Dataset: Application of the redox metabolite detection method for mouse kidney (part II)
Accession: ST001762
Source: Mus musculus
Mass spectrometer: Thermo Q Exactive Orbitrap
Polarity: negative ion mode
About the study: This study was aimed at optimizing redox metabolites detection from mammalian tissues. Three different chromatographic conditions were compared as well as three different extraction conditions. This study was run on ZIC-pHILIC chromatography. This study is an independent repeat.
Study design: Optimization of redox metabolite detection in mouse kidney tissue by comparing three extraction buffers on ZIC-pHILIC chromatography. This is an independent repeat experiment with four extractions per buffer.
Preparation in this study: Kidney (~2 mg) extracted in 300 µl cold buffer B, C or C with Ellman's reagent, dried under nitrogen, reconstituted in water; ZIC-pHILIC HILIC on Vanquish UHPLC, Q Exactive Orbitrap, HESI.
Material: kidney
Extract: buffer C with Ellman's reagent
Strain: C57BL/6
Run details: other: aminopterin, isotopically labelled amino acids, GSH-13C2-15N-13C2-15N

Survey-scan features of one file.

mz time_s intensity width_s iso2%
143.108 280 1.3e6 120 -
277.009 280 1.2e6 27 -
273.006 281 4.6e6 27 -
363.997 283 9.7e6 28 -
129.019 283 2.6e6 39 -
180.993 283 2.1e6 25 -
286.919 283 1.3e6 94 -
138.986 284 2.9e7 22 -
272.002 286 3.8e7 27 -
276.017 286 3.5e6 28 -
181.992 286 2.3e6 69 -
726.996 287 2.2e6 25 -
140.982 289 1.2e6 16 -
269.039 289 1.1e6 5 -
94.981 292 9.8e6 28 -
243.062 293 2.9e6 20 -
111.020 296 2.7e7 20 1
164.072 296 8.5e6 20 -
265.044 296 1.3e6 19 -
89.024 297 1.5e7 6 -
103.040 297 5.6e6 15 -
89.024 305 1.2e8 6 -
89.024 311 1.9e8 6 -
199.038 311 2.1e6 32 -
94.981 312 9.8e6 15 -
186.046 312 2.2e6 29 -
129.019 312 1.9e6 7 -
157.013 313 2.0e6 22 -
89.024 315 2.1e8 7 -
135.031 315 2.8e7 19 -
91.040 315 1.3e6 19 -
147.030 318 2.8e6 12 -
129.019 319 2.1e6 7 -
91.029 319 1.5e6 29 -
89.025 322 2.2e8 7 -
130.087 327 7.1e6 9 -
89.024 328 2.0e8 7 -
187.042 328 8.2e6 28 -
129.019 330 2.4e6 4 -
194.075 333 2.3e6 22 -
193.072 335 3.2e7 22 -
130.087 335 1.1e7 18 -
89.024 337 1.2e8 6 -
253.093 338 9.3e6 16 -
89.024 341 6.3e7 7 -
160.062 352 4.1e6 25 -
254.015 352 2.0e6 50 -
364.991 357 3.2e7 20 9
274.000 360 5.7e6 27 -
173.009 360 9.2e6 22 1
119.035 360 2.8e6 6 -
365.036 360 2.1e6 14 4
230.010 360 1.3e6 27 -
128.035 362 5.4e7 9 1
267.073 363 3.5e7 20 1
135.031 363 2.4e7 23 -
320.063 363 5.2e6 8 3
302.052 363 2.4e6 8 1
138.986 363 2.4e6 18 -
116.072 368 3.4e6 12 -
178.072 368 3.4e6 16 -
111.009 368 1.3e6 18 -
394.057 369 1.9e6 19 2
376.046 369 1.5e6 20 -
94.981 371 8.5e6 25 -
147.030 371 2.9e6 31 -
202.029 371 1.6e6 78 -
165.032 371 1.2e6 13 -
148.044 372 3.7e6 16 -
203.083 372 3.7e6 19 -
144.030 372 1.6e6 15 -
111.009 372 1.3e6 6 -
336.058 374 1.5e6 12 -
187.072 377 2.2e6 15 -
254.698 377 1.1e6 24 -
124.991 378 4.3e6 13 5
101.024 382 1.5e6 30 -
119.035 384 1.7e6 19 -
337.045 387 2.1e6 15 -
377.050 388 3.5e6 15 -
185.022 394 1.8e7 16 1
94.981 396 8.7e6 9 -
191.020 400 2.5e7 25 1
383.047 400 2.0e6 41 -
75.009 400 1.5e6 10 -
147.030 400 1.5e6 10 -
129.019 402 1.5e7 30 1
163.061 402 3.0e6 21 -
94.981 403 8.3e6 6 -
259.130 406 2.2e6 15 1
333.019 406 1.5e6 18 -
151.026 411 2.3e7 19 -
89.024 414 1.4e6 7 -
152.996 418 1.2e7 18 -
345.023 418 2.2e6 15 -
89.024 421 1.3e6 21 -
116.072 426 4.8e6 19 -
394.965 428 4.2e7 3 8
257.981 428 9.7e6 3 11
364.991 428 1.9e6 3 -
362.994 428 1.8e6 3 -
306.985 428 1.4e6 3 -
94.981 430 7.7e6 16 -
348.963 430 1.9e6 18 13
394.965 435 1.0e7 3 -
784.155 435 3.8e6 18 9
257.981 435 2.0e6 3 11
282.084 435 1.8e6 19 -
391.572 436 4.1e6 16 -
341.560 439 2.4e6 15 -
441.057 440 3.0e6 15 -
105.019 440 6.6e6 19 -
365.993 442 4.6e6 24 -
206.031 442 1.8e6 25 -
392.150 442 1.2e6 14 1
114.056 445 1.7e6 18 -
355.074 449 3.7e6 15 4
554.069 449 2.9e6 15 11
276.530 449 2.1e6 13 -
180.067 451 3.6e6 19 -
130.015 451 2.1e6 10 -
135.030 451 1.5e6 6 -
190.036 455 3.6e6 31 -
125.007 457 2.7e6 12 -
270.946 458 2.3e6 15 96
130.015 460 2.4e6 19 -
376.008 461 1.3e6 36 -
394.965 464 1.6e7 3 8
257.981 464 3.5e6 3 9
374.013 464 1.6e7 37 2
173.009 464 4.2e6 37 -
125.007 466 3.2e6 9 5
101.024 466 1.4e6 7 -
135.030 467 6.0e6 16 -
283.022 467 3.5e6 33 9
98.967 467 1.2e6 6 -
167.021 469 5.0e6 10 -
331.053 469 2.8e6 13 -
355.052 472 4.1e6 22 -
98.967 472 1.8e6 4 -
103.004 473 7.6e6 19 -
106.996 473 2.2e6 6 -
163.025 474 4.6e7 22 1
94.981 474 6.9e6 12 -
222.098 474 3.9e6 16 1
101.024 476 3.1e6 16 -
327.057 476 2.3e6 23 -
337.058 476 1.4e6 13 -
196.075 477 1.9e6 18 38
146.082 477 1.7e6 15 -
307.048 479 4.3e6 13 -
306.052 479 1.2e6 13 -
478.096 480 1.5e6 12 -
98.967 480 2.6e6 9 -
309.046 481 1.6e6 16 1
165.040 482 1.3e7 17 -
383.115 482 1.5e6 15 -
197.987 483 6.8e7 20 -
135.030 483 4.6e7 17 -
226.996 483 1.1e7 37 -
153.997 483 1.0e7 19 5
96.970 483 7.0e6 18 -
106.996 483 6.7e6 10 -
279.053 483 5.3e6 13 -
184.961 483 3.8e6 19 -
199.982 483 3.1e6 19 -
309.064 483 1.6e6 13 -
208.986 483 1.5e6 28 -
316.991 484 1.4e8 16 1
394.965 484 6.7e6 3 8
335.043 484 3.3e6 3 -
338.973 484 2.0e6 22 -
278.056 484 1.3e6 13 -
185.969 485 2.0e6 18 -
74.007 485 1.5e6 18 -
173.093 485 1.2e6 17 -
198.990 486 4.9e6 20 -
318.986 488 1.2e7 16 -
634.991 488 6.5e6 13 19
245.043 488 3.8e6 15 -
228.993 488 3.5e6 37 -
136.033 488 2.0e6 17 -
281.051 488 1.7e6 15 -
229.959 488 1.5e6 18 10
656.973 488 1.2e6 13 -
145.014 489 4.0e7 24 -
285.536 495 1.7e6 13 -
572.081 496 4.3e6 13 4
337.041 496 1.4e6 23 -
94.981 498 7.4e6 46 -
190.036 499 3.7e6 24 -
143.108 499 1.1e6 47 -
181.072 502 4.3e6 18 -
89.024 507 1.3e6 6 -
239.115 510 2.2e6 15 -
111.009 510 1.2e6 12 -
71.014 510 1.1e6 12 -
89.024 514 2.7e6 9 -
141.980 514 1.8e6 10 -
215.033 517 1.9e6 16 31
257.981 517 1.6e6 2 -
394.965 518 1.2e7 2 8
139.985 519 2.0e7 19 10
129.019 519 8.3e6 63 -
87.009 519 1.2e6 27 -
367.106 520 1.7e6 13 -
119.035 520 1.7e6 10 -
383.986 520 1.1e6 16 -
195.051 522 2.1e7 16 2
113.024 522 2.6e6 9 -
118.051 522 2.0e6 15 -
165.040 523 1.7e7 15 -
101.024 523 3.3e6 13 -
357.068 523 1.2e6 12 4
394.965 524 4.4e6 3 8
439.149 524 1.8e6 12 4
353.090 524 1.5e6 10 -
383.047 525 3.3e6 16 4
71.014 525 3.2e6 13 -
179.056 525 2.8e6 25 -
379.069 525 1.3e6 15 -
89.024 526 4.5e6 28 -
154.062 526 3.9e6 16 -
130.062 528 2.8e6 6 -
664.119 528 1.8e6 12 -
363.074 528 1.7e6 8 -
371.083 529 2.2e6 9 4
191.020 529 1.8e7 25 -
341.073 529 1.8e6 8 -
367.052 530 1.6e7 16 -
115.004 530 4.2e6 6 -
175.016 532 2.3e6 7 -
88.040 533 5.7e6 9 -
130.062 533 4.4e6 13 -
368.056 533 2.5e6 12 -
111.009 533 1.6e6 38 -
125.018 536 1.3e6 16 -
242.080 536 1.3e6 14 -
226.049 536 1.2e6 14 -
318.096 538 5.3e7 16 -
171.007 538 3.9e7 17 -
256.095 538 7.6e6 14 -
197.022 538 6.5e6 16 -
387.165 538 1.6e6 13 -
197.007 538 1.5e6 32 -
365.036 538 1.4e6 16 -
85.029 538 1.2e6 53 -
432.128 541 2.6e7 13 -
608.160 541 5.7e6 12 -
113.024 541 3.6e6 31 -
320.101 541 1.2e6 13 -
99.009 541 1.2e6 54 -
71.014 542 3.6e6 22 -
603.159 542 2.0e6 10 -
382.114 542 1.3e6 9 -
524.092 542 1.2e6 13 -
175.017 544 1.3e7 12 -
174.017 544 1.1e7 29 -
557.143 544 5.4e6 12 6
175.015 544 5.2e6 16 -
175.012 544 2.5e6 16 -
174.963 544 1.7e6 10 -
346.056 545 9.6e7 13 2
522.088 545 2.8e7 13 -
381.110 545 1.2e7 14 -
87.009 545 5.6e6 17 -
693.123 545 1.3e6 10 5
728.177 545 1.3e6 6 -
373.039 546 2.6e6 21 -
175.025 546 1.9e9 22 1
351.057 546 8.7e7 19 4
115.004 546 2.9e7 20 -
301.043 546 6.4e6 14 -
112.988 546 1.2e6 17 -
134.047 546 1.2e6 9 -
471.071 548 1.4e7 12 3
126.003 548 6.9e6 12 -
350.049 548 1.3e6 9 -
300.039 549 6.9e7 16 -
302.035 549 2.9e6 14 -
175.037 549 2.4e6 17 -
322.022 549 2.1e6 16 -
124.007 551 1.7e8 19 5
358.047 551 3.7e6 20 -
127.004 551 1.6e6 19 -
125.007 551 1.6e6 17 -
143.108 551 1.5e6 80 -
249.022 552 9.2e6 14 11
359.043 552 1.4e7 20 -
175.031 552 8.2e6 22 -
406.009 552 4.1e6 13 2
302.044 552 1.6e6 15 -
229.976 554 1.8e6 13 -
271.004 555 1.4e6 16 -
838.140 557 3.7e6 12 -
662.104 558 1.8e7 12 6
145.062 558 1.6e7 13 -
787.121 558 2.6e6 12 11
456.087 558 2.1e6 22 -
540.053 559 7.3e6 12 5
146.046 561 2.8e6 7 -
385.063 562 2.0e6 47 -
335.065 564 1.4e6 14 -
371.083 565 1.6e6 14 -
195.051 567 8.4e6 16 -
94.981 567 7.0e6 39 -
272.089 567 1.4e6 38 -
324.094 570 1.4e6 15 -
94.981 571 6.9e6 6 -
128.035 571 1.5e6 7 -
102.056 574 2.3e6 6 -
331.072 577 2.4e7 35 -
277.943 577 3.6e6 31 -
110.985 577 2.9e6 9 -
225.099 577 1.2e6 13 -
315.081 579 1.9e6 11 1
174.041 580 5.3e6 12 -
102.056 580 4.3e6 6 -
146.046 582 1.5e8 15 1
128.035 582 1.0e7 12 -
74.025 582 3.5e6 10 -
332.076 582 2.8e6 36 6
168.028 582 2.1e6 18 -
96.970 583 1.8e6 6 -
307.115 583 1.6e6 13 3
124.007 585 1.3e7 6 -
394.965 585 1.1e7 3 7
94.981 585 6.9e6 19 -
351.057 585 4.1e6 3 -
145.014 585 2.3e6 31 -
359.043 585 2.0e6 3 -
390.081 585 1.9e6 3 -
175.017 585 1.3e6 4 -
173.009 585 1.3e6 51 -
214.049 586 4.6e7 15 1
503.054 589 2.9e7 13 8
133.034 589 3.0e6 7 -
251.024 589 2.9e6 12 -
304.061 590 1.8e7 14 4
558.066 590 5.9e6 12 -
153.997 590 1.6e7 15 5
320.357 590 1.9e6 13 -
78.959 590 1.1e6 6 -
132.030 592 7.3e7 15 1
244.059 592 1.1e7 13 1
182.059 592 7.2e6 13 -
96.970 592 6.4e6 9 -
481.039 592 5.0e6 14 -
446.034 592 2.3e6 14 -
381.543 593 3.4e6 13 -
87.009 593 2.7e6 12 -
304.045 593 1.8e6 9 7
111.009 596 1.4e6 13 -
343.020 597 2.8e6 8 -
171.006 598 4.0e7 13 -
87.009 598 3.7e6 5 -
426.023 599 1.3e7 13 -
363.034 599 9.4e6 12 4
229.012 599 4.9e6 12 -
381.044 599 3.8e6 10 -
116.929 599 1.5e6 27 -
270.932 599 1.5e6 9 -
117.019 606 2.2e7 14 1
94.981 606 6.4e6 22 -
323.029 607 9.7e6 13 -
302.534 607 2.7e6 14 -
515.056 607 1.1e6 13 5
147.030 608 3.6e7 27 1
606.075 608 8.5e6 14 6
409.043 608 4.5e6 20 4
274.104 608 3.8e6 12 2
111.009 608 3.2e6 9 -
298.070 608 3.1e6 11 1
391.033 608 2.6e6 23 4
165.041 608 2.5e6 33 -
99.009 608 2.3e6 22 -
427.054 608 2.2e6 18 7
85.030 608 1.6e6 25 -
419.068 609 2.7e6 22 -
313.044 609 1.6e6 12 -
191.020 610 4.4e7 30 1
129.019 610 2.4e7 29 1
209.030 610 8.7e6 27 2
87.009 610 6.4e6 22 1
487.100 610 2.4e6 12 5
203.067 610 2.2e6 15 -
101.024 610 1.7e6 35 -
401.058 612 7.1e6 23 -
361.018 612 3.1e6 12 3
168.991 612 1.1e6 15 -
383.047 613 6.7e6 25 -
460.115 616 3.8e6 16 4
253.050 619 1.7e6 14 5
163.025 619 1.6e6 24 -
94.981 623 6.4e6 119 -
175.025 623 3.0e6 30 -
347.040 625 1.2e7 12 2
96.970 627 4.5e6 7 -
111.009 627 1.3e6 11 -
229.012 631 1.6e6 20 -
